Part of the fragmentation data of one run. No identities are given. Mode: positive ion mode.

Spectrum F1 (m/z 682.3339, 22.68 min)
81.0705/4;104.1074/8;306.3156/11;318.3165/4;336.3257/100;337.3290/25

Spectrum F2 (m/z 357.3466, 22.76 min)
56.0503/6;67.0549/4;69.0706/4;81.0705/5;83.0862/5;95.0859/5;296.2947/61;297.2981/5;308.3219/13;320.3218/13;336.3258/6;337.3303/4;338.3325/100;339.3354/17

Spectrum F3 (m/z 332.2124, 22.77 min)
98.9846/38;242.8641/5;258.8780/4;259.8776/10;260.8747/29;268.2635/9;269.2666/21;270.2699/74;271.2726/8;285.8573/4;286.8536/10;303.8674/12;304.8646/34;332.2124/100

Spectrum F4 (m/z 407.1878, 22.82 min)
57.0708/5;59.0499/3;66.9295/3;71.0862/5;72.9378/3;89.0602/12;90.9481/3;129.0522/3;133.0860/4;331.1352/6;333.1508/100;334.1536/17;389.1772/4

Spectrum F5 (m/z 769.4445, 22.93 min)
104.1074/4;217.1956/7;235.2065/5;319.1418/17;320.1446/25;321.1409/100;322.1455/7;337.1537/12;338.1543/14;339.1516/50;340.1544/5;393.1790/4;395.1772/12

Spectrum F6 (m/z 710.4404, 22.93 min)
238.0653/10;252.0814/8;256.0761/19;270.0915/10;304.1135/7;306.1268/20;308.1429/100;309.1505/57;311.2580/48;326.1543/21;327.1614/96;383.1858/16;630.3638/18;631.3576/14

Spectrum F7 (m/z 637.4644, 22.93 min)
57.0707/6;71.0861/4;89.0601/4;104.1073/6;309.2035/100;309.2391/4;310.2061/6;317.1441/7;319.1424/6;327.1603/6;351.2508/24

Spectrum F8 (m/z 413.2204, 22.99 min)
293.1780/20;311.1892/100;312.1927/8;329.1998/23;367.2152/4

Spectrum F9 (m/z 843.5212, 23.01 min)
101.0606/2;104.1076/7;221.9508/7;223.9485/1;277.9775/6;279.9745/3;453.1382/3;471.1453/2;472.1595/2;515.2626/38;516.2694/2;633.5485/2;711.4852/2;843.5223/100

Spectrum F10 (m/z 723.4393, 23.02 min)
97.1016/6;217.1947/12;235.2056/13;251.2005/5;317.1245/8;318.1276/9;319.1295/25;320.1445/37;321.1408/100;322.1433/6;337.1551/14;338.1552/19;339.1514/52;395.1784/5

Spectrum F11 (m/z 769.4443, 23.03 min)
66.9189/14;104.1073/12;217.1955/6;235.2054/11;311.2588/7;319.1410/24;320.1441/27;321.1410/100;322.1456/8;337.1537/16;338.1546/14;339.1516/57;377.1702/7;395.1805/13

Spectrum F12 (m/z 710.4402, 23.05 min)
104.1073/24;238.0648/13;252.0812/12;256.0758/17;270.0915/13;306.1271/14;308.1430/100;309.1506/65;311.2575/57;325.1669/6;326.1539/20;327.1616/88;383.1885/18;631.3543/10

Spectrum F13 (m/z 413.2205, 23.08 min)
293.1780/22;311.1891/100;312.1923/7;329.1998/23;367.2143/4

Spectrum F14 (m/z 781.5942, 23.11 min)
66.9302/7;104.1075/5;351.2503/17;453.3339/100;454.3370/13

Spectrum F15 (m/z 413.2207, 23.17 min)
81.0705/3;95.0860/4;109.1016/4;173.1324/5;201.1640/3;293.1779/21;301.1403/3;311.1891/100;312.1923/8;329.1998/20;367.2157/3;377.3197/8;395.3307/16

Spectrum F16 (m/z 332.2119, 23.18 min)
81.0706/4;98.9846/38;242.8634/4;259.8773/9;260.8748/29;268.2635/9;269.2667/23;270.2698/71;271.2729/6;285.8565/3;286.8539/10;303.8671/11;304.8645/32;332.2124/100

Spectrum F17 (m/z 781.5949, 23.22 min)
67.0015/7;104.1074/7;351.2490/15;453.3336/100;454.3378/14

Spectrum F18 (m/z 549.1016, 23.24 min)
86.0969/6;104.1072/4;184.0734/100;185.0769/41;186.0778/29;317.1483/10;319.1440/8;321.1410/9;335.1561/7;337.1557/4;339.1520/7;449.0858/8;473.0852/5;491.0964/9

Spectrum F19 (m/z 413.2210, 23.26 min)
173.1325/3;293.1778/23;301.1405/5;311.1890/100;312.1926/9;329.1995/18;367.2163/4;377.3200/5;395.3307/10

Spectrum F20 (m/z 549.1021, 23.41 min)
86.0967/6;184.0734/100;185.0771/39;186.0778/27;315.1295/4;317.1486/10;319.1446/7;321.1413/10;335.1572/7;337.1543/6;339.1515/6;449.0862/13;473.0860/7;491.0970/8

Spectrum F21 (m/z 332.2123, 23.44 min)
60.0452/4;98.9847/36;242.8637/5;259.8775/10;260.8750/33;268.2634/7;269.2668/21;270.2700/71;271.2723/7;286.8540/9;303.8680/13;304.8647/39;313.3281/5;332.2126/100

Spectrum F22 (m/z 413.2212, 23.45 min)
59.0499/6;171.0056/3;189.0154/5;293.1780/27;301.1411/13;311.1892/100;312.1925/7;329.2001/18;367.2181/5;395.3307/6

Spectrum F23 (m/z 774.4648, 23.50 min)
59.0499/21;101.0599/6;104.1077/4;677.4807/100;678.4786/16;693.4565/3

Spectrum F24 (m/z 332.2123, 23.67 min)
57.0707/5;98.9846/35;242.8643/5;258.8774/4;259.8777/11;260.8748/32;268.2633/9;269.2668/23;270.2699/75;271.2731/8;286.8539/9;303.8674/13;304.8646/37;332.2124/100

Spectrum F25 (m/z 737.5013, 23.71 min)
87.1078/1;90.9769/1;104.1073/13;287.0365/2;356.2441/1;725.0186/1;737.5024/100

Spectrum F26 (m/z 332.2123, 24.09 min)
67.0542/3;98.9846/36;242.8633/4;258.8776/4;259.8776/9;260.8748/30;268.2633/8;269.2669/22;270.2699/76;271.2727/7;286.8542/10;303.8676/12;304.8647/36;332.2124/100

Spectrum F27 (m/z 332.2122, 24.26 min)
98.9846/32;176.9888/3;242.8634/4;259.8775/9;260.8748/27;268.2636/8;269.2668/19;270.2700/72;271.2728/8;285.8559/3;286.8538/10;303.8671/11;304.8647/33;332.2124/100

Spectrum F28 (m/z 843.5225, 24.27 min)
104.1073/8;184.0734/1;413.2688/2;711.4836/8;843.5225/100

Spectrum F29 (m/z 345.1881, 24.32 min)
57.0708/4;69.0705/4;95.0861/4;97.1016/4;212.9790/5;255.1569/6;266.2478/8;273.1672/6;283.2464/10;284.2582/89;285.2618/5;287.1464/5;343.1620/6;345.1856/100

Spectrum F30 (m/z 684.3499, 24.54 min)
60.0452/71;81.0703/5;86.0972/4;95.0860/5;104.1075/16;320.3311/11;338.3417/100;339.3455/24;356.3524/26;359.0287/3;392.0593/3

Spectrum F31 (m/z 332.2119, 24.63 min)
98.9846/33;242.8642/4;258.8769/3;259.8778/11;260.8749/31;268.2639/7;269.2670/17;270.2699/69;271.2733/6;285.8561/3;286.8539/10;303.8671/13;304.8647/37;332.2125/100

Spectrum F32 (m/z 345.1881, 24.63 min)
81.0703/4;95.0858/4;229.1043/3;255.1565/5;266.2475/9;272.8733/3;273.1670/5;283.2465/9;284.2583/95;285.2615/6;287.1468/6;345.1843/100

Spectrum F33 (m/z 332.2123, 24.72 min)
98.9846/35;176.9893/3;242.8633/5;259.8777/11;260.8747/36;268.2634/9;269.2666/21;270.2699/66;271.2723/7;286.8539/11;289.1135/4;303.8671/13;304.8647/39;332.2124/100

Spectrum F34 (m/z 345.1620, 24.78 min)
57.0704/4;81.0703/5;95.0859/6;255.1560/9;266.2481/9;283.2462/11;284.2583/100;285.1730/16;285.2615/7;287.1465/7;293.1100/16;295.1247/5;303.1839/21;311.1209/5

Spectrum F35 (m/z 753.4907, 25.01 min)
104.1072/9;169.0717/3;585.4268/100;586.4318/15;611.4387/5;613.4589/39;614.4590/4;668.4609/15;710.4877/4;725.4959/81;726.5004/14;753.4985/15

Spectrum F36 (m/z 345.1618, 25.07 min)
57.0707/5;71.0864/5;95.0859/7;255.1562/8;266.2477/9;273.1674/4;283.2465/9;284.2583/100;285.1733/17;285.2608/6;293.1097/20;295.1241/5;303.1843/28;311.1202/8

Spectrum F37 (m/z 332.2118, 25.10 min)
98.9846/30;259.8776/10;260.8749/28;268.2636/7;269.2669/19;270.2699/72;271.2725/5;286.8541/10;289.1143/7;303.1841/7;303.8680/11;304.8647/36;305.2173/8;332.2125/100

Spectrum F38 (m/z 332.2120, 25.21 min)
98.9846/35;242.8637/6;259.8774/10;260.8748/30;268.2631/9;269.2667/21;270.2698/70;271.2731/6;286.8540/11;289.1141/6;303.8672/13;304.8647/38;305.2166/6;332.2124/100

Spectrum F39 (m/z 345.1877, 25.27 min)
81.0705/4;95.0862/4;255.1571/4;266.2475/9;272.8730/4;273.1666/4;283.2455/7;284.2584/85;285.1733/8;285.2618/5;287.1462/5;293.1094/7;303.1839/11;345.1879/100

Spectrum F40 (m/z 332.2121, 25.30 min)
98.9845/31;242.8636/5;259.8778/9;260.8747/31;268.2632/9;269.2666/20;270.2697/66;271.2721/6;286.8538/11;289.1140/4;303.1838/4;303.8672/12;304.8646/37;332.2124/100

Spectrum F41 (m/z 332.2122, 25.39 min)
98.9846/36;242.8642/4;258.8768/4;259.8782/10;260.8749/33;268.2632/7;269.2668/21;270.2699/67;271.2726/7;285.8568/5;286.8537/10;303.8673/13;304.8647/38;332.2125/100

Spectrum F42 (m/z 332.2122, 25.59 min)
98.9846/32;242.8642/4;258.8773/4;259.8774/8;260.8747/32;268.2635/8;269.2669/18;270.2700/67;271.2735/6;285.8573/3;286.8539/10;303.8673/12;304.8646/36;332.2125/100

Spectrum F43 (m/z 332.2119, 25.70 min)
98.9846/31;242.8641/5;258.8769/5;259.8775/11;260.8749/31;268.2636/7;269.2668/18;270.2700/64;271.2733/7;285.8568/3;286.8544/10;303.8677/12;304.8647/40;332.2125/100

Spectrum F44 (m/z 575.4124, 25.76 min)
89.0606/2;104.1073/6;228.1493/1;273.2202/1;334.8181/2;334.8624/1;410.4786/1;520.2529/2;546.5559/1;575.4142/100

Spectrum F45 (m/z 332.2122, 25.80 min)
98.9846/31;242.8638/5;259.8777/11;260.8749/33;268.2639/8;269.2668/20;270.2699/70;271.2723/6;285.8564/4;286.8541/10;302.8652/3;303.8674/14;304.8647/39;332.2124/100

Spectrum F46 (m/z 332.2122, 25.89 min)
98.9846/32;242.8639/5;258.8781/4;259.8770/11;260.8749/35;268.2638/9;269.2668/20;270.2699/71;271.2731/7;286.8537/12;302.8669/3;303.8678/13;304.8645/42;332.2124/100

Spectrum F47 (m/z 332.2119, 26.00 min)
98.9846/31;242.8637/5;258.8770/4;259.8775/10;260.8748/31;268.2632/8;269.2668/18;270.2699/71;271.2727/7;285.8564/3;286.8541/10;303.8672/11;304.8646/34;332.2125/100

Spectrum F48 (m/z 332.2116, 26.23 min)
98.9845/32;242.8640/5;258.8770/4;259.8777/12;260.8747/40;268.2633/8;269.2665/21;270.2697/71;271.2722/7;285.8556/4;286.8538/14;303.8676/15;304.8645/48;332.2122/100

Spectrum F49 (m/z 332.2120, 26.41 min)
98.9846/32;242.8639/5;258.8771/5;259.8774/12;260.8748/33;268.2632/9;269.2668/19;270.2697/71;271.2737/7;285.8557/4;286.8540/11;303.8673/13;304.8645/41;332.2123/100

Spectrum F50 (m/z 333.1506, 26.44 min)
90.9480/8;98.9846/43;242.8635/11;260.8747/92;261.8761/12;271.2729/11;286.8540/27;301.2005/13;304.8645/100;305.8655/13;319.2116/68;320.2138/12;331.1353/15;333.1509/94

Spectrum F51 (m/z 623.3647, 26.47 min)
81.0703/4;93.0702/4;175.1482/4;207.1383/4;241.1957/4;259.2054/8;277.2161/24;278.2198/5;326.1342/4;327.1305/11;343.1440/14;344.1443/23;345.1410/100;346.1432/9

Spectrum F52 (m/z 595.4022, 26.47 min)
139.0156/5;184.0739/7;317.1785/100;318.1834/8;335.1888/86;336.1924/6;341.1461/5

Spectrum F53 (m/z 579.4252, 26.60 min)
301.2007/30;302.2036/3;319.2118/100;320.2142/12;337.2222/20

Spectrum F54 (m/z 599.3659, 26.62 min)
59.0499/17;175.1479/6;193.1224/5;259.2056/9;277.2160/28;278.2190/6;321.1718/16;327.1309/12;339.1812/12;341.1479/5;343.1427/16;344.1445/29;345.1411/100;346.1435/8

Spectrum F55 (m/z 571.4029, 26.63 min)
86.0969/10;89.0601/4;146.9817/42;184.0734/12;315.1298/7;317.1452/15;317.1782/100;318.1823/8;335.1551/7;335.1893/84;336.1927/6;365.3051/11;366.3086/6;512.2824/4

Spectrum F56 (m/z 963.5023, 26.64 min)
259.2058/15;277.2162/28;323.1358/16;325.1318/16;327.1302/13;339.1296/20;341.1469/100;342.1519/23;343.1431/91;344.1447/30;345.1410/82;684.2816/13;685.2787/48;963.5046/58

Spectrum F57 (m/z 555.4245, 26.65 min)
301.2006/24;313.2225/5;319.2116/100;320.2139/14;337.2221/25;338.2243/3

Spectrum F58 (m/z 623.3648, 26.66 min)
161.0957/4;175.1480/5;193.1219/4;217.1951/4;259.2055/9;277.2162/28;278.2190/4;323.1970/4;326.1339/4;327.1306/13;343.1443/12;344.1442/24;345.1411/100;346.1447/8

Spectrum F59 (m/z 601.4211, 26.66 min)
59.0500/4;101.0602/4;259.2051/3;277.2160/6;278.2190/4;323.1955/100;324.1993/9;345.1414/14;346.1445/20;347.1430/17

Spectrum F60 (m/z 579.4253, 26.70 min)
301.2007/25;302.2029/3;319.2118/100;320.2140/14;337.2223/20

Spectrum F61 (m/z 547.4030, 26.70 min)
104.1074/4;184.0734/61;293.1782/24;311.1891/100;312.1923/7;329.1998/22

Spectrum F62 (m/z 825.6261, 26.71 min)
311.1884/3;315.1298/4;317.1447/14;317.1783/100;318.1817/9;335.1558/6;335.1894/74;336.1922/7

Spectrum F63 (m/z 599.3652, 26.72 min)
175.1484/7;207.1385/4;217.0217/5;259.2060/13;277.2162/29;278.2206/7;326.1360/6;327.1316/15;343.1430/15;344.1445/32;345.1410/100;346.1447/8

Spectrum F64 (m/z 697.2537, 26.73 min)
175.1486/7;259.2054/15;277.2161/38;278.2206/8;317.1790/10;323.1342/13;325.1317/14;333.1514/13;335.1912/7;341.1453/100;342.1490/25;343.1422/86;344.1447/29;345.1412/56

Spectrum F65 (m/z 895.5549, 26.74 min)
299.1957/55;300.1988/11;317.1272/3;318.1277/4;319.1234/13;320.1323/3;321.1412/10;323.1956/100;324.1990/23;339.1526/6;341.1465/6;640.2784/4;641.2757/3;659.2930/4

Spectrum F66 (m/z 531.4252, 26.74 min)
277.1984/9;295.2117/59;296.2137/6;313.2222/100;314.2246/12;331.2327/34;332.2357/3

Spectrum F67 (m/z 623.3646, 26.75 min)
165.0909/4;175.1481/5;207.1382/4;241.1954/4;259.2057/10;277.2163/25;278.2203/7;311.1891/7;323.1955/6;327.1308/16;343.1433/14;344.1447/28;345.1412/100;346.1430/7

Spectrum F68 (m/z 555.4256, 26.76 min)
301.2007/26;302.2027/3;313.2220/5;319.2116/100;320.2142/14;337.2222/24;338.2242/4

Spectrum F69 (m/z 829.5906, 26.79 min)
67.0676/11;83.0863/4;217.1953/11;235.2054/12;317.1272/3;318.1291/8;319.1396/25;320.1446/31;321.1410/100;321.1697/6;322.1447/7;337.1515/16;338.1543/18;339.1509/48

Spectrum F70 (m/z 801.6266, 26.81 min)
293.1783/21;311.1893/100;312.1926/7;329.1998/25

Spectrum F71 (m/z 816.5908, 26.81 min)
66.8826/26;90.9484/7;151.9768/14;238.0658/17;242.0603/12;252.0807/23;256.0752/26;269.0839/15;270.0912/18;306.1268/33;308.1431/100;309.1493/24;326.1530/21;327.1613/31

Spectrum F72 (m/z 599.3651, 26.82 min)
175.1480/6;193.1230/4;217.0214/4;217.1949/4;241.1953/4;259.2056/10;277.2162/26;278.2195/6;326.1338/4;327.1308/14;343.1439/13;344.1445/31;345.1413/100;346.1444/8

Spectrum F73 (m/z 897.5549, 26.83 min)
67.0101/4;299.1959/58;300.1989/12;306.1279/5;319.1251/6;320.1294/3;321.1414/5;323.1956/100;324.1993/22

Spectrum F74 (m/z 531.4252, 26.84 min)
277.1989/8;295.2116/58;296.2137/7;313.2222/100;314.2246/12;331.2328/34;332.2350/4

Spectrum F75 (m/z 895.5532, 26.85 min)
299.1958/58;300.1991/12;317.1265/7;318.1280/9;319.1242/31;320.1321/6;321.1416/25;323.1956/100;324.1989/23;337.1340/7;339.1526/10;640.2789/6;641.2734/10;659.2858/8

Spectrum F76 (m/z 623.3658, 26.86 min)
175.1481/7;184.0736/6;259.2060/9;277.2161/25;278.2193/6;293.1789/10;311.1892/38;323.1959/9;327.1308/13;329.1996/11;343.1438/16;344.1446/27;345.1412/100;346.1447/11

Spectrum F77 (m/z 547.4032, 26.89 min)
184.0734/9;293.1785/25;311.1893/100;312.1928/7;329.1998/21

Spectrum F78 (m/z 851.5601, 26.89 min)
293.1968/2;294.1989/1;299.1952/4;311.2082/3;317.1800/2;319.1425/2;320.1464/1;321.1423/1;336.1954/1;343.1438/2;613.3392/2;614.3506/4;615.3452/7;851.5613/100

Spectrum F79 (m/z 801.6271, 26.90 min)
293.1781/22;311.1891/100;312.1918/6;329.1998/21

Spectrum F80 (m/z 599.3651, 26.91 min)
59.0499/5;175.1481/4;193.1224/4;207.1380/5;217.1951/3;259.2061/10;277.2162/23;278.2195/6;326.1343/4;327.1301/12;343.1434/13;344.1448/30;345.1411/100;346.1449/7

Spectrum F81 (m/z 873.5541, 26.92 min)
299.1956/100;300.1989/21;873.5610/12

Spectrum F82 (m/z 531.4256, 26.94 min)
277.1987/7;295.2117/58;296.2140/7;313.2223/100;314.2244/11;331.2328/38;332.2356/5

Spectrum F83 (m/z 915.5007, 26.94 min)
259.2054/8;275.2007/9;277.2162/17;323.1360/11;325.1322/8;339.1281/18;341.1482/50;342.1539/10;343.1436/44;344.1444/23;345.1411/41;660.2835/9;661.2793/27;915.5056/100

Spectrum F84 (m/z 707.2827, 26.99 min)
277.2162/26;317.1460/39;325.1329/8;335.1563/17;339.1300/8;341.1462/100;342.1477/21;343.1432/77;344.1447/34;345.1419/66;471.0701/10;487.0658/6;489.0793/49;707.2887/20

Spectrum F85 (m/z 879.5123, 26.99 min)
66.9894/3;299.1954/6;307.1342/9;309.1499/3;317.1452/5;325.1456/6;327.1605/5;335.1546/1;625.2880/6;626.2927/1;643.3007/11;644.3071/2;847.5665/3;879.5140/100

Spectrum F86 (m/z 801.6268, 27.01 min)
293.1780/23;311.1892/100;312.1924/6;329.1998/21

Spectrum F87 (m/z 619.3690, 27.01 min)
57.0706/3;104.1076/10;184.0734/37;193.1225/4;207.1381/4;217.1954/3;259.2056/6;277.2163/21;311.1894/6;323.1344/12;336.1729/4;341.1452/100;342.1474/8;365.1233/4

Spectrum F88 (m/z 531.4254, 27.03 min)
277.1992/8;295.2118/57;296.2141/7;313.2224/100;314.2247/11;331.2329/35;332.2353/4

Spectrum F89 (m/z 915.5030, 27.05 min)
259.2056/10;275.2010/13;277.2166/20;325.1323/10;339.1285/23;341.1485/55;342.1531/13;343.1444/45;344.1438/24;345.1412/41;660.2808/10;661.2777/32;679.2947/9;915.5051/100

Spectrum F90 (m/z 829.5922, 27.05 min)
104.1078/8;184.0736/11;217.1957/10;235.2061/14;299.1963/9;317.1255/4;318.1298/8;319.1399/24;320.1448/33;321.1412/100;322.1452/7;337.1562/13;338.1544/17;339.1516/50

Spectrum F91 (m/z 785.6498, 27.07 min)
184.0734/5;277.2004/9;295.2115/46;296.2140/5;313.2220/100;314.2251/7;331.2329/38;332.2353/5

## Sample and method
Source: Bathymodiolus azoricus
Mass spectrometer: Q Exactive
Preparation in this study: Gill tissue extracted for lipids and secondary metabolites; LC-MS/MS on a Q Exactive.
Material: gill tissue
Data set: Bathymodiolus comp
Repository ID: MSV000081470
